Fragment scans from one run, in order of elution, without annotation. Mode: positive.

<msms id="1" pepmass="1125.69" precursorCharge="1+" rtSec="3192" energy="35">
<data>
<ion x="1067.63" intensity="100.0"/>
<ion x="1066.81" intensity="37.7"/>
<ion x="1107.65" intensity="32.0"/>
<ion x="996.55" intensity="7.8"/>
<ion x="1106.67" intensity="5.8"/>
<ion x="1065.74" intensity="4.3"/>
<ion x="1039.67" intensity="4.0"/>
</data>
</msms>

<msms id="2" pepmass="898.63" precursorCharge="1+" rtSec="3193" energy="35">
<data>
<ion x="881.55" intensity="100.0"/>
<ion x="599.32" intensity="72.7"/>
<ion x="601.29" intensity="67.9"/>
<ion x="606.43" intensity="17.5"/>
<ion x="575.25" intensity="7.9"/>
<ion x="742.38" intensity="6.7"/>
<ion x="863.51" intensity="5.2"/>
<ion x="633.35" intensity="5.2"/>
<ion x="505.32" intensity="5.0"/>
<ion x="669.60" intensity="4.7"/>
</data>
</msms>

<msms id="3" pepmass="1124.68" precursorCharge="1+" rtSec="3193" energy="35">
<data>
<ion x="1066.64" intensity="100.0"/>
<ion x="1065.73" intensity="35.0"/>
<ion x="1106.61" intensity="26.4"/>
<ion x="995.49" intensity="7.8"/>
<ion x="1105.68" intensity="6.9"/>
</data>
</msms>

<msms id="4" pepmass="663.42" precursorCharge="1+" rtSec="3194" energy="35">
<data>
<ion x="371.17" intensity="100.0"/>
<ion x="315.19" intensity="70.2"/>
<ion x="607.25" intensity="29.9"/>
<ion x="551.22" intensity="22.1"/>
</data>
</msms>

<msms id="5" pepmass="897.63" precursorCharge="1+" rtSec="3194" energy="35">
<data>
<ion x="533.23" intensity="100.0"/>
<ion x="605.15" intensity="93.2"/>
<ion x="633.32" intensity="36.7"/>
<ion x="879.53" intensity="30.7"/>
<ion x="505.28" intensity="28.2"/>
<ion x="606.17" intensity="25.0"/>
<ion x="669.61" intensity="13.4"/>
<ion x="759.43" intensity="12.8"/>
<ion x="811.63" intensity="10.9"/>
<ion x="880.53" intensity="9.9"/>
</data>
</msms>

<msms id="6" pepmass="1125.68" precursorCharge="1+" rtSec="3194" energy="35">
<data>
<ion x="1067.59" intensity="100.0"/>
<ion x="1107.60" intensity="26.7"/>
<ion x="1066.52" intensity="22.9"/>
<ion x="996.50" intensity="6.8"/>
</data>
</msms>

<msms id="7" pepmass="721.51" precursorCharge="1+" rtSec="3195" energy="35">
<data>
<ion x="366.17" intensity="100.0"/>
<ion x="513.25" intensity="79.5"/>
<ion x="704.46" intensity="69.1"/>
<ion x="523.38" intensity="60.6"/>
<ion x="702.74" intensity="30.0"/>
<ion x="524.87" intensity="20.6"/>
<ion x="361.23" intensity="16.7"/>
<ion x="481.35" intensity="15.6"/>
<ion x="689.06" intensity="14.1"/>
<ion x="439.42" intensity="13.0"/>
</data>
</msms>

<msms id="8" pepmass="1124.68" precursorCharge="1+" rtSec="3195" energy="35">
<data>
<ion x="1066.63" intensity="100.0"/>
<ion x="1065.77" intensity="35.2"/>
<ion x="1106.63" intensity="25.1"/>
<ion x="995.61" intensity="7.2"/>
<ion x="1105.83" intensity="7.0"/>
</data>
</msms>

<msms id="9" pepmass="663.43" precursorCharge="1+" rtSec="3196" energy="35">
<data>
<ion x="371.24" intensity="100.0"/>
<ion x="315.21" intensity="71.0"/>
<ion x="607.20" intensity="12.4"/>
<ion x="551.26" intensity="4.8"/>
</data>
</msms>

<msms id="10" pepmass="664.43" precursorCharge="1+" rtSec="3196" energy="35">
<data>
<ion x="371.19" intensity="100.0"/>
<ion x="315.17" intensity="75.2"/>
<ion x="372.28" intensity="34.3"/>
<ion x="316.24" intensity="25.2"/>
<ion x="608.24" intensity="10.2"/>
<ion x="552.16" intensity="5.9"/>
</data>
</msms>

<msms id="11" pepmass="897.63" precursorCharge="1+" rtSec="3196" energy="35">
<data>
<ion x="605.36" intensity="100.0"/>
<ion x="533.32" intensity="36.5"/>
<ion x="505.29" intensity="33.3"/>
<ion x="633.16" intensity="27.2"/>
<ion x="879.43" intensity="17.9"/>
<ion x="604.44" intensity="13.9"/>
<ion x="606.30" intensity="12.0"/>
<ion x="467.38" intensity="11.6"/>
<ion x="759.32" intensity="10.0"/>
<ion x="573.32" intensity="9.3"/>
</data>
</msms>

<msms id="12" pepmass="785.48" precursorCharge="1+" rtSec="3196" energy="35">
<data>
<ion x="493.25" intensity="100.0"/>
<ion x="533.25" intensity="46.0"/>
</data>
</msms>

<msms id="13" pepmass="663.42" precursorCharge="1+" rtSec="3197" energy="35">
<data>
<ion x="371.24" intensity="100.0"/>
<ion x="315.20" intensity="64.9"/>
<ion x="607.18" intensity="6.1"/>
<ion x="551.08" intensity="4.1"/>
</data>
</msms>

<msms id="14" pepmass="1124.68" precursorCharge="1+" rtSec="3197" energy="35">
<data>
<ion x="1066.63" intensity="100.0"/>
<ion x="1065.80" intensity="34.0"/>
<ion x="1106.64" intensity="25.8"/>
<ion x="995.58" intensity="8.6"/>
<ion x="1105.84" intensity="7.7"/>
<ion x="1038.68" intensity="4.3"/>
</data>
</msms>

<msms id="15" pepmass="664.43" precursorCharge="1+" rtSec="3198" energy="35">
<data>
<ion x="371.19" intensity="100.0"/>
<ion x="315.20" intensity="78.5"/>
<ion x="372.16" intensity="29.2"/>
<ion x="316.28" intensity="18.7"/>
<ion x="608.34" intensity="4.4"/>
</data>
</msms>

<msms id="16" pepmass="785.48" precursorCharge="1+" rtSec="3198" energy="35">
<data>
<ion x="493.24" intensity="100.0"/>
<ion x="533.26" intensity="45.9"/>
</data>
</msms>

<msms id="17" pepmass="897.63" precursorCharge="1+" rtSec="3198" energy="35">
<data>
<ion x="605.31" intensity="100.0"/>
<ion x="533.27" intensity="49.0"/>
<ion x="505.27" intensity="40.2"/>
<ion x="759.44" intensity="33.8"/>
<ion x="633.23" intensity="17.5"/>
<ion x="606.43" intensity="16.3"/>
<ion x="879.31" intensity="10.7"/>
<ion x="669.59" intensity="9.3"/>
<ion x="604.64" intensity="9.0"/>
<ion x="640.22" intensity="8.2"/>
</data>
</msms>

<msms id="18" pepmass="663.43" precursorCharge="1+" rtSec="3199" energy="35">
<data>
<ion x="371.20" intensity="100.0"/>
<ion x="315.26" intensity="67.1"/>
<ion x="607.24" intensity="5.6"/>
<ion x="551.18" intensity="4.6"/>
</data>
</msms>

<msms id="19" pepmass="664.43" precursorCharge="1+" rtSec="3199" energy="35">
<data>
<ion x="371.16" intensity="100.0"/>
<ion x="315.16" intensity="79.5"/>
<ion x="372.24" intensity="44.9"/>
<ion x="316.23" intensity="25.4"/>
</data>
</msms>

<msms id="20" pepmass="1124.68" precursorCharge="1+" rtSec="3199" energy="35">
<data>
<ion x="1066.59" intensity="100.0"/>
<ion x="1065.64" intensity="52.4"/>
<ion x="1106.61" intensity="23.9"/>
<ion x="1105.75" intensity="15.1"/>
<ion x="995.55" intensity="7.0"/>
<ion x="994.55" intensity="5.2"/>
<ion x="1038.50" intensity="4.0"/>
</data>
</msms>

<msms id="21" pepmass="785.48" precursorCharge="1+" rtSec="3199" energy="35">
<data>
<ion x="493.22" intensity="100.0"/>
<ion x="533.19" intensity="42.6"/>
</data>
</msms>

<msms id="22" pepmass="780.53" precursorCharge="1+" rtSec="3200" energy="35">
<data>
<ion x="469.35" intensity="100.0"/>
<ion x="551.56" intensity="72.8"/>
<ion x="722.47" intensity="72.1"/>
<ion x="720.54" intensity="70.6"/>
<ion x="763.39" intensity="64.2"/>
<ion x="497.26" intensity="62.6"/>
<ion x="523.42" intensity="60.6"/>
<ion x="744.33" intensity="57.7"/>
<ion x="721.40" intensity="55.5"/>
<ion x="599.40" intensity="54.0"/>
</data>
</msms>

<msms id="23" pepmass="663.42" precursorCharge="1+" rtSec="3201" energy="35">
<data>
<ion x="371.26" intensity="100.0"/>
<ion x="315.25" intensity="74.5"/>
<ion x="607.20" intensity="6.9"/>
</data>
</msms>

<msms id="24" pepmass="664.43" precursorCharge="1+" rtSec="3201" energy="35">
<data>
<ion x="371.24" intensity="100.0"/>
<ion x="315.19" intensity="82.7"/>
<ion x="372.21" intensity="45.3"/>
<ion x="316.20" intensity="22.3"/>
</data>
</msms>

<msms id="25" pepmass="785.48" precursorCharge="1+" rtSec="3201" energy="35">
<data>
<ion x="493.26" intensity="100.0"/>
<ion x="533.25" intensity="45.1"/>
</data>
</msms>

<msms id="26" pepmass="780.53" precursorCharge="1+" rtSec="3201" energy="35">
<data>
<ion x="720.27" intensity="100.0"/>
<ion x="470.25" intensity="61.5"/>
<ion x="572.32" intensity="54.3"/>
<ion x="722.37" intensity="53.7"/>
<ion x="283.26" intensity="51.9"/>
<ion x="660.75" intensity="51.4"/>
<ion x="333.29" intensity="47.7"/>
<ion x="394.42" intensity="45.6"/>
<ion x="744.46" intensity="34.0"/>
<ion x="559.49" intensity="32.7"/>
</data>
</msms>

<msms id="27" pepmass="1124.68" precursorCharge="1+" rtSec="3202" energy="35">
<data>
<ion x="1066.58" intensity="100.0"/>
<ion x="1065.59" intensity="27.6"/>
<ion x="1106.66" intensity="22.9"/>
<ion x="1105.79" intensity="9.0"/>
<ion x="995.56" intensity="6.4"/>
</data>
</msms>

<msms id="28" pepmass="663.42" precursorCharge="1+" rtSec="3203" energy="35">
<data>
<ion x="371.25" intensity="100.0"/>
<ion x="315.15" intensity="75.2"/>
<ion x="551.28" intensity="4.5"/>
</data>
</msms>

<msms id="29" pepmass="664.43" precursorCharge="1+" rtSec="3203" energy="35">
<data>
<ion x="371.20" intensity="100.0"/>
<ion x="315.18" intensity="87.5"/>
<ion x="372.16" intensity="48.5"/>
<ion x="316.26" intensity="30.2"/>
<ion x="608.20" intensity="5.5"/>
</data>
</msms>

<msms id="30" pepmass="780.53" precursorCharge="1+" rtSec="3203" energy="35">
<data>
<ion x="720.35" intensity="100.0"/>
<ion x="523.33" intensity="53.0"/>
<ion x="431.16" intensity="36.4"/>
<ion x="551.21" intensity="36.3"/>
<ion x="735.20" intensity="34.8"/>
<ion x="607.49" intensity="34.6"/>
<ion x="497.27" intensity="33.1"/>
<ion x="575.39" intensity="31.5"/>
<ion x="572.46" intensity="30.6"/>
<ion x="498.61" intensity="29.0"/>
</data>
</msms>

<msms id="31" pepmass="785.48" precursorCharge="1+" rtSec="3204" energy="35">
<data>
<ion x="493.22" intensity="100.0"/>
<ion x="533.24" intensity="44.2"/>
</data>
</msms>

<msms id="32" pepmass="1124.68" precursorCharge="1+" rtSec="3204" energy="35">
<data>
<ion x="1066.61" intensity="100.0"/>
<ion x="1065.74" intensity="52.6"/>
<ion x="1106.60" intensity="30.0"/>
<ion x="1105.59" intensity="8.0"/>
<ion x="995.53" intensity="7.0"/>
<ion x="1038.57" intensity="5.1"/>
</data>
</msms>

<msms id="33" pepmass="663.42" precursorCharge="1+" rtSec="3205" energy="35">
<data>
<ion x="371.19" intensity="100.0"/>
<ion x="315.15" intensity="74.0"/>
<ion x="607.25" intensity="6.6"/>
</data>
</msms>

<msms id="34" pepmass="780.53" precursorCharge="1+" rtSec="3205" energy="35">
<data>
<ion x="720.19" intensity="100.0"/>
<ion x="523.40" intensity="70.1"/>
<ion x="721.19" intensity="68.8"/>
<ion x="659.48" intensity="59.8"/>
<ion x="471.60" intensity="58.3"/>
<ion x="761.41" intensity="45.2"/>
<ion x="762.74" intensity="43.3"/>
<ion x="469.16" intensity="43.0"/>
<ion x="763.42" intensity="41.9"/>
<ion x="663.19" intensity="37.4"/>
</data>
</msms>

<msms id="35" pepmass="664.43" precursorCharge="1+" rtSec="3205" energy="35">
<data>
<ion x="371.21" intensity="100.0"/>
<ion x="315.17" intensity="78.4"/>
<ion x="372.16" intensity="35.2"/>
<ion x="316.19" intensity="24.7"/>
</data>
</msms>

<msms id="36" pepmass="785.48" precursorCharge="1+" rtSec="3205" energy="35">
<data>
<ion x="493.25" intensity="100.0"/>
<ion x="533.21" intensity="46.9"/>
</data>
</msms>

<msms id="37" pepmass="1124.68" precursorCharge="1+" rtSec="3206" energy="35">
<data>
<ion x="1066.59" intensity="100.0"/>
<ion x="1106.65" intensity="26.1"/>
<ion x="1065.68" intensity="24.1"/>
<ion x="995.71" intensity="6.7"/>
<ion x="1105.87" intensity="4.7"/>
</data>
</msms>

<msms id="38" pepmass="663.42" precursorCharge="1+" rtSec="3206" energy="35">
<data>
<ion x="371.23" intensity="100.0"/>
<ion x="315.16" intensity="64.0"/>
<ion x="607.19" intensity="5.1"/>
</data>
</msms>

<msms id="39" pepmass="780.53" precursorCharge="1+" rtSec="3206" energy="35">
<data>
<ion x="497.23" intensity="100.0"/>
<ion x="523.36" intensity="95.0"/>
<ion x="659.59" intensity="62.7"/>
<ion x="660.38" intensity="57.6"/>
<ion x="572.20" intensity="53.7"/>
<ion x="763.32" intensity="51.6"/>
<ion x="761.25" intensity="47.3"/>
<ion x="744.21" intensity="44.1"/>
<ion x="733.97" intensity="32.6"/>
<ion x="667.88" intensity="29.5"/>
</data>
</msms>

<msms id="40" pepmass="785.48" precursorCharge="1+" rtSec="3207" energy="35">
<data>
<ion x="493.25" intensity="100.0"/>
<ion x="533.33" intensity="47.8"/>
</data>
</msms>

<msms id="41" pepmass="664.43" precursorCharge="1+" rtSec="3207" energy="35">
<data>
<ion x="371.15" intensity="100.0"/>
<ion x="315.20" intensity="78.8"/>
<ion x="372.20" intensity="34.8"/>
<ion x="316.20" intensity="22.8"/>
</data>
</msms>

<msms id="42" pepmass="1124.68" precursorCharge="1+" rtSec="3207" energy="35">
<data>
<ion x="1066.63" intensity="100.0"/>
<ion x="1065.80" intensity="24.3"/>
<ion x="1106.65" intensity="21.5"/>
<ion x="1106.01" intensity="9.1"/>
<ion x="995.58" intensity="7.1"/>
<ion x="1096.65" intensity="4.2"/>
</data>
</msms>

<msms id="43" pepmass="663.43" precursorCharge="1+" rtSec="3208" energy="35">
<data>
<ion x="371.19" intensity="100.0"/>
<ion x="315.14" intensity="73.1"/>
<ion x="607.24" intensity="9.2"/>
<ion x="551.23" intensity="5.3"/>
</data>
</msms>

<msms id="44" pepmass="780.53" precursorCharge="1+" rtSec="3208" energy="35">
<data>
<ion x="659.47" intensity="100.0"/>
<ion x="660.40" intensity="80.6"/>
<ion x="720.41" intensity="64.3"/>
<ion x="497.39" intensity="56.0"/>
<ion x="722.52" intensity="50.6"/>
<ion x="663.19" intensity="49.4"/>
<ion x="763.32" intensity="45.7"/>
<ion x="762.42" intensity="42.3"/>
<ion x="459.08" intensity="40.3"/>
<ion x="523.13" intensity="36.6"/>
</data>
</msms>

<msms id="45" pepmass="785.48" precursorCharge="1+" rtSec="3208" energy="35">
<data>
<ion x="493.24" intensity="100.0"/>
<ion x="533.27" intensity="50.6"/>
</data>
</msms>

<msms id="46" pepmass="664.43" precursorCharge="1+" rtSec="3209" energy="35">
<data>
<ion x="371.17" intensity="100.0"/>
<ion x="315.18" intensity="88.6"/>
<ion x="372.24" intensity="62.8"/>
<ion x="316.20" intensity="48.1"/>
<ion x="608.25" intensity="17.4"/>
<ion x="552.23" intensity="5.2"/>
</data>
</msms>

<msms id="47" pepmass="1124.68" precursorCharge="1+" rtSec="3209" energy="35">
<data>
<ion x="1066.61" intensity="100.0"/>
<ion x="1106.56" intensity="25.2"/>
<ion x="1065.75" intensity="17.3"/>
<ion x="995.54" intensity="7.7"/>
<ion x="1038.56" intensity="4.5"/>
</data>
</msms>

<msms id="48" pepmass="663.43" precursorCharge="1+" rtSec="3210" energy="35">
<data>
<ion x="371.17" intensity="100.0"/>
<ion x="315.21" intensity="75.3"/>
<ion x="607.33" intensity="11.3"/>
<ion x="551.14" intensity="6.8"/>
</data>
</msms>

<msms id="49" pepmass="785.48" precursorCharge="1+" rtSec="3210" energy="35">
<data>
<ion x="493.23" intensity="100.0"/>
<ion x="533.25" intensity="46.8"/>
</data>
</msms>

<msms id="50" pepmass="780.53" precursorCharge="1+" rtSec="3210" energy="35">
<data>
<ion x="763.00" intensity="100.0"/>
<ion x="523.24" intensity="62.8"/>
<ion x="582.29" intensity="57.4"/>
<ion x="734.50" intensity="44.1"/>
<ion x="497.30" intensity="40.5"/>
<ion x="668.45" intensity="38.4"/>
<ion x="262.31" intensity="37.7"/>
<ion x="635.37" intensity="36.5"/>
<ion x="690.72" intensity="36.4"/>
<ion x="596.54" intensity="35.2"/>
</data>
</msms>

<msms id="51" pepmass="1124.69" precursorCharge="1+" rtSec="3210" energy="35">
<data>
<ion x="1066.63" intensity="100.0"/>
<ion x="1106.60" intensity="26.6"/>
<ion x="1065.86" intensity="20.4"/>
<ion x="995.65" intensity="6.6"/>
<ion x="1038.56" intensity="4.3"/>
</data>
</msms>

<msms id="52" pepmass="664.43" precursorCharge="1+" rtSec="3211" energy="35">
<data>
<ion x="371.16" intensity="100.0"/>
<ion x="315.20" intensity="78.5"/>
<ion x="372.17" intensity="29.5"/>
<ion x="316.21" intensity="18.4"/>
<ion x="608.29" intensity="9.0"/>
<ion x="552.21" intensity="5.2"/>
</data>
</msms>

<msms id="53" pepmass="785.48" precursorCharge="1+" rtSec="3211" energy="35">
<data>
<ion x="493.22" intensity="100.0"/>
<ion x="533.25" intensity="45.5"/>
</data>
</msms>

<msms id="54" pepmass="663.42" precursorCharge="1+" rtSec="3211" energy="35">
<data>
<ion x="371.14" intensity="100.0"/>
<ion x="315.27" intensity="68.0"/>
<ion x="607.32" intensity="16.5"/>
<ion x="551.25" intensity="12.3"/>
</data>
</msms>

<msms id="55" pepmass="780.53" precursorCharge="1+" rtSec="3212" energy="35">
<data>
<ion x="721.35" intensity="100.0"/>
<ion x="660.32" intensity="82.3"/>
<ion x="523.33" intensity="79.1"/>
<ion x="572.38" intensity="75.9"/>
<ion x="720.34" intensity="71.1"/>
<ion x="498.44" intensity="62.7"/>
<ion x="645.07" intensity="61.8"/>
<ion x="763.39" intensity="53.2"/>
<ion x="524.34" intensity="49.1"/>
<ion x="697.30" intensity="45.7"/>
</data>
</msms>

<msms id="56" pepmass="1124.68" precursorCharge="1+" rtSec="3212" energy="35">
<data>
<ion x="1066.59" intensity="100.0"/>
<ion x="1106.73" intensity="22.4"/>
<ion x="1065.76" intensity="22.2"/>
<ion x="1106.01" intensity="9.6"/>
<ion x="995.65" intensity="6.9"/>
<ion x="1038.58" intensity="4.5"/>
</data>
</msms>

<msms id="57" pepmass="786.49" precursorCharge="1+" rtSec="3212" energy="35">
<data>
<ion x="493.22" intensity="100.0"/>
<ion x="533.26" intensity="49.8"/>
<ion x="494.23" intensity="45.6"/>
<ion x="534.23" intensity="25.8"/>
</data>
</msms>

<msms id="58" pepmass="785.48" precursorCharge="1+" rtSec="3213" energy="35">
<data>
<ion x="493.24" intensity="100.0"/>
<ion x="533.20" intensity="45.3"/>
</data>
</msms>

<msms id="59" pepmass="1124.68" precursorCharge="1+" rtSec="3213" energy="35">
<data>
<ion x="1066.58" intensity="100.0"/>
<ion x="1065.67" intensity="33.8"/>
<ion x="1106.59" intensity="25.6"/>
<ion x="995.53" intensity="8.7"/>
<ion x="1105.74" intensity="7.7"/>
<ion x="1038.62" intensity="4.5"/>
</data>
</msms>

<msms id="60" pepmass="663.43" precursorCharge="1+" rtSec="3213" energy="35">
<data>
<ion x="371.21" intensity="100.0"/>
<ion x="315.19" intensity="74.9"/>
<ion x="607.26" intensity="30.8"/>
<ion x="551.14" intensity="21.8"/>
</data>
</msms>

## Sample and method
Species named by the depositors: Arabidopsis thaliana
Acquired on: LTQ-FT (Thermo Fisher Scientific)
This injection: genotype: wild-type; organism: Arabidopsis thaliana; tissue: leaf; isolate: KDRI2022_SE20_AT0001
Title: Arabidopsis thaliana leaf metabolite analysis for a software test
Accession: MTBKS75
